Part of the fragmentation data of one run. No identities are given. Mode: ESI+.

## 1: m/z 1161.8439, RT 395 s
184.0723 199
746.5638 407
746.6036 40
747.5631 198
758.5631 1000
759.5665 406
780.5469 447
781.5490 230
782.5549 50
783.5659 49
784.5812 848
785.5776 356
806.5620 298
807.5705 161
1161.8480 441

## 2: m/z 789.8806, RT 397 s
184.0732 852
185.0759 261
186.0779 342
187.0814 106
188.0814 40
731.6052 1000
758.5729 54
759.5597 49
759.5873 52
760.5756 71
772.5943 41
773.5859 49
784.5748 86
784.6045 60
785.5836 94
786.5964 57

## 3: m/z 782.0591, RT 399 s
184.0734 1000
185.0772 43
598.4907 40
722.4802 61
758.5735 142
759.5674 297
760.5682 356
761.5809 206
762.5838 52

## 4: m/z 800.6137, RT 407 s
184.0734 237
742.5706 1000
772.5815 106
773.5861 86
800.6049 637

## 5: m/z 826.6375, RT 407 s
184.0731 119
768.5869 1000
826.6415 206

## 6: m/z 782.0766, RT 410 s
184.0732 635
185.0764 68
599.4996 70
723.4881 68
734.5690 42
735.5632 55
760.5754 746
761.5842 1000
762.5872 391

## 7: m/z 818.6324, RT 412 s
184.0733 182
760.5818 1000

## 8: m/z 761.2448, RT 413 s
125.0003 53
184.0730 1000
185.0760 72

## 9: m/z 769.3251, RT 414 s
184.0735 213
760.5811 1000
761.5828 81

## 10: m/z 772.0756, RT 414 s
184.0732 1000
185.0764 109
599.5004 68
600.4982 51
723.4938 106
724.4937 69
760.5800 755
761.5865 502
763.5939 42
772.0730 143

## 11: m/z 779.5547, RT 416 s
184.0730 47
478.3137 20
478.3293 22
504.3474 83
577.5199 35
596.5300 32
638.4401 11
638.5493 56
638.5789 11
651.4414 31
666.2790 17
720.5031 12
720.5290 30
744.6131 11
760.5836 138
761.5688 16
761.6000 24
779.5577 1000

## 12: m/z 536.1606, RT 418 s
147.0651 85
149.0450 49
221.0840 57
281.0516 845
299.0616 137
326.9665 132
341.0162 107
415.0361 252
503.1042 393
519.1364 297
536.1655 1000

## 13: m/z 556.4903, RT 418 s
257.2119 136
283.2285 47
285.2432 76
311.2562 83
313.2755 59
339.2868 141
521.4534 1000
539.4618 52
556.4969 127

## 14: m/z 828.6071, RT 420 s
184.0732 143
770.6017 121
810.6080 11
811.5953 8
828.6047 1000

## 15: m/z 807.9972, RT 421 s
184.0731 530
185.0761 43
786.5961 919
787.6002 1000
788.6017 203

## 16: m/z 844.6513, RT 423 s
184.0730 114
786.5966 1000
844.6444 175

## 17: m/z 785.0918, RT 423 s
184.0735 1000
760.5764 67
761.5929 43
782.5604 81
783.5678 54

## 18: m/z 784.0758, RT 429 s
184.0730 1000
185.0747 47
760.5820 41
761.5831 60
762.6000 73

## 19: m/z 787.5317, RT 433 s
125.0002 50
184.0731 1000
185.0761 393
785.0699 142

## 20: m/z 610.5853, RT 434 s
59.0631 201
264.2733 12
283.2579 9
311.2609 37
312.2640 25
313.2651 14
337.2727 31
338.2758 23
339.2821 23
355.0762 20
534.5297 43
575.4899 144
593.4885 8
593.5054 34
610.5840 1000

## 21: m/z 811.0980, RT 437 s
184.0733 1000
786.5988 121
787.6011 99
808.5778 139
809.5829 117
811.0970 61

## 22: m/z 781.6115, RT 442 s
184.0725 14
598.5491 134
640.5692 24
722.5417 243
781.6129 1000

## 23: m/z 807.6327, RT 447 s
184.0729 31
624.5642 108
748.5514 213
749.6014 10
785.6521 15
807.6281 1000

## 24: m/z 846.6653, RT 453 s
184.0732 109
788.6119 1000
846.6582 213

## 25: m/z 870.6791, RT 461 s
184.0731 106
812.6105 1000

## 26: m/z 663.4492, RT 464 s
383.1360 27
439.2037 78
495.2625 360
551.3267 323
607.3853 418
663.4497 1000

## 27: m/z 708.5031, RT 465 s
439.2040 59
495.2642 190
551.3215 228
551.3594 29
607.3892 411
663.4517 706
667.2397 176
708.5108 1000

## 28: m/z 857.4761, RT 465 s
184.0731 211
195.0356 350
799.6588 1000
857.4805 704

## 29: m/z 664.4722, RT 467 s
383.1406 41
384.1339 44
439.2100 71
440.2071 190
495.2673 339
496.2650 778
551.3321 238
552.3315 725
607.3940 137
608.3901 1000
646.6119 142
647.5563 87

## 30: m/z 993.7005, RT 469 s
184.0732 120
799.6619 1000
993.6885 219

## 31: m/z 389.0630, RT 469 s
116.9683 233
195.0359 1000
371.0537 184
389.0646 59

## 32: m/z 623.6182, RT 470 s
59.0629 112
195.0389 24
327.3320 25
371.0606 27
623.6182 1000

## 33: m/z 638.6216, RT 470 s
283.2635 49
338.2766 134
339.2879 116
340.2905 106
341.2954 77
602.5176 48
603.5227 1000
621.3052 78
621.5368 137

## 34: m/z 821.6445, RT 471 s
184.0724 27
638.5831 101
762.5740 181
763.6017 143
821.6458 1000

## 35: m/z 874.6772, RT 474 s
184.0731 403
815.6863 166
816.6768 1000

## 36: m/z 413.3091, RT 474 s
104.1145 64
148.8914 209
162.9492 91
232.9835 646
250.9910 268
251.0015 75
293.0078 1000
311.0150 400
353.0273 59
353.0710 178
404.3036 540
413.3141 837

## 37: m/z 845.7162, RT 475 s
184.0738 163
787.6658 1000
845.7180 141

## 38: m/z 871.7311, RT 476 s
184.0737 156
813.6823 1000
871.7317 148

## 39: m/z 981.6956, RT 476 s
184.0728 128
787.6647 1000
981.6897 249

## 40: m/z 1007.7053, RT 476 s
184.0735 116
813.6803 1000
1007.7070 209

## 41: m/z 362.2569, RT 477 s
76.0402 64
205.1942 49
215.1797 100
233.1844 93
251.1992 420
259.9973 49
260.9630 77
269.2055 50
280.2296 74
308.2219 230
326.2318 1000
327.2093 61
327.2536 129
327.3013 80
344.2431 246
345.1541 57
345.2986 60
345.3123 69

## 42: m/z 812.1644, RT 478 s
184.0730 1000
264.2683 136
265.2711 87
626.5818 117
627.5872 87
628.5851 96
631.6175 281
750.5703 139
751.5845 84
752.5840 170
776.5975 128
777.6021 79
787.6680 456
788.6678 415
793.6728 608
809.6450 680
810.6506 525
812.1597 351

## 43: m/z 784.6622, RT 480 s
184.0731 380
264.2689 190
586.5908 130
604.6025 416
622.6044 57
766.6517 1000
784.6606 332

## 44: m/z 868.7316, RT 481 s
184.0741 141
792.6700 69
810.5989 1000
812.6076 73

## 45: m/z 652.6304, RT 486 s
59.0630 104
311.2947 11
355.2842 71
379.2832 22
381.2937 19
407.3177 44
409.3276 16
435.3458 25
519.4428 18
547.4687 35
575.5034 11
576.5538 20
576.5722 14
617.5297 19
617.5544 20
617.5942 11
634.6129 64
652.6331 1000

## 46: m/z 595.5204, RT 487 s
236.2356 115
237.2431 122
254.2440 106
255.2491 80
264.2678 108
265.2705 149
313.2796 132
339.2908 122
401.1891 67
547.5611 204
559.5688 108
577.5072 542
577.5427 110
577.5754 1000

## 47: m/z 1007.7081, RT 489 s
184.0737 108
813.6812 1000
1007.7055 210

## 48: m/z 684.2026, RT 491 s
207.0285 18
221.0847 41
267.0003 16
281.0482 29
324.9911 14
341.0170 130
355.0686 102
359.0269 27
429.0874 256
489.0588 17
684.2008 1000

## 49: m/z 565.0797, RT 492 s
195.0347 217
329.0102 117
371.0537 1000

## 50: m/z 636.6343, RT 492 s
59.0636 141
264.2733 33
311.3051 27
313.2492 18
337.2705 104
339.2800 18
339.2944 88
556.4373 47
583.5446 48
600.6012 25
601.5203 360
618.6070 388
619.5289 50
619.6421 37
636.6328 1000

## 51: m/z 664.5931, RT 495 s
264.2670 158
337.2718 128
339.2849 168
365.3030 141
367.3179 140
628.5949 156
629.5458 1000
646.6088 624
647.5416 156
647.5839 71
664.5835 818

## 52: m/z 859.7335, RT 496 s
184.0733 152
801.6782 1000
859.7274 134

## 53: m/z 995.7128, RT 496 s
184.0740 123
801.6785 1000
995.7055 217

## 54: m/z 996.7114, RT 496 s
184.0728 131
801.6775 176
802.6821 1000
996.7170 323

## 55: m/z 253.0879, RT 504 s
59.0633 411
116.9684 609
134.9790 47
195.0363 1000
253.0896 113

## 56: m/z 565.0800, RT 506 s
195.0352 218
310.9967 43
329.0085 122
371.0533 1000
565.0774 100

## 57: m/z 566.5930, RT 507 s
59.0617 236
195.0314 221
264.2763 97
328.9992 216
371.0506 229
372.0599 38
476.3037 86
566.5927 1000

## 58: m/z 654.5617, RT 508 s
318.2903 35
355.2826 168
355.3028 54
381.2978 355
383.3181 190
409.3297 175
437.3742 38
465.3898 45
521.4440 55
549.4767 206
549.4999 106
577.5317 36
618.6134 80
619.5504 58
636.6237 178
636.6477 34
637.3002 49
654.5593 1000

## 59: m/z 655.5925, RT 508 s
59.0623 256
301.2855 103
355.2787 196
356.2899 306
381.3072 174
382.3024 746
383.3251 174
384.3285 139
409.3381 90
410.3314 271
466.4024 192
549.4836 157
550.4894 1000
620.5472 74
620.5723 166
636.6199 300
637.6226 947
638.3321 150

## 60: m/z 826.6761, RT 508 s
184.0730 217
654.6128 43
778.6031 129
815.6940 500
826.6662 1000

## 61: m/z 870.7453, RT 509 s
184.0735 115
632.6290 51
654.6088 74
778.6146 75
794.6717 93
794.6954 87
810.6680 34
812.6078 839
812.6818 78
837.6580 34
870.7442 1000

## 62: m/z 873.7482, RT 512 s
184.0738 142
815.6980 1000
873.7493 138

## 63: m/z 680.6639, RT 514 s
59.0632 124
263.2365 10
381.3018 11
383.3142 79
407.3129 110
409.3272 11
435.3407 8
463.3770 9
495.2625 28
519.4396 8
547.4667 8
551.3278 30
575.4996 109
604.5972 35
607.3868 35
663.4498 120
678.4778 7
680.6617 1000

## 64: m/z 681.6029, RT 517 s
59.0632 484
383.3146 217
384.3199 273
407.3158 261
408.3198 418
440.2116 43
495.2776 46
496.2664 111
522.4635 47
551.3156 53
552.3265 199
575.4978 44
576.5065 661
605.6119 83
608.3907 328
618.6257 86
623.6180 65
664.4569 1000

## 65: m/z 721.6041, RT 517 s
59.0629 275
184.0717 16
236.2389 26
264.2673 39
278.2926 22
580.5430 119
604.6031 227
604.6450 17
622.6082 71
648.6260 21
719.2830 18
721.6080 1000

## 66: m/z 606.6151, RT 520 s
266.2837 199
284.2950 46
340.3559 77
588.6025 244
589.5421 17
589.6041 17
606.6168 1000

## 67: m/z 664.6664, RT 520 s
59.0629 115
278.2876 46
279.2783 14
279.2987 11
280.2882 10
495.2627 11
552.3386 46
606.6219 26
608.3686 9
628.6199 10
629.4092 10
629.5334 34
629.5663 16
646.6376 217
646.6767 45
647.5479 38
647.6678 48
664.6701 1000

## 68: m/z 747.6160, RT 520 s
59.0637 76
184.0733 75
262.2533 108
347.1738 24
403.2455 30
612.6058 84
630.6193 556
648.6190 248
747.6178 1000

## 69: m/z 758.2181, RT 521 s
147.0658 8
149.0483 8
184.0728 160
207.0344 16
221.0843 22
267.0012 11
281.0510 103
295.1051 12
299.0617 26
326.9626 10
341.0180 64
355.0694 46
400.9827 10
415.0335 39
429.0864 80
445.1359 7
503.1086 110
758.2171 1000

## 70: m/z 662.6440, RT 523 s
264.2680 190
278.2834 199
626.6205 95
644.6295 1000
662.6374 308

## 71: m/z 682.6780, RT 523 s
59.0623 100
264.2672 92
265.2720 78
553.3430 32
601.6055 53
618.6211 52
619.6168 727
637.6277 315
665.4542 126
682.6787 1000

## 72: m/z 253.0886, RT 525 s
59.0637 374
116.9684 571
134.9791 47
195.0366 1000
253.0921 92

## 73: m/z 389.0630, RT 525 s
116.9680 244
195.0363 1000
371.0531 188
389.0653 63

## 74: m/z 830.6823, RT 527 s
116.9677 45
184.0731 1000
185.0773 131
195.0354 840
618.6137 54

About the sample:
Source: Homo sapiens
Time: 3 months
Method: positive mode
Treatment: aromatase inhibitor therapy
Clinical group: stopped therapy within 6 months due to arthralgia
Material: serum
Title: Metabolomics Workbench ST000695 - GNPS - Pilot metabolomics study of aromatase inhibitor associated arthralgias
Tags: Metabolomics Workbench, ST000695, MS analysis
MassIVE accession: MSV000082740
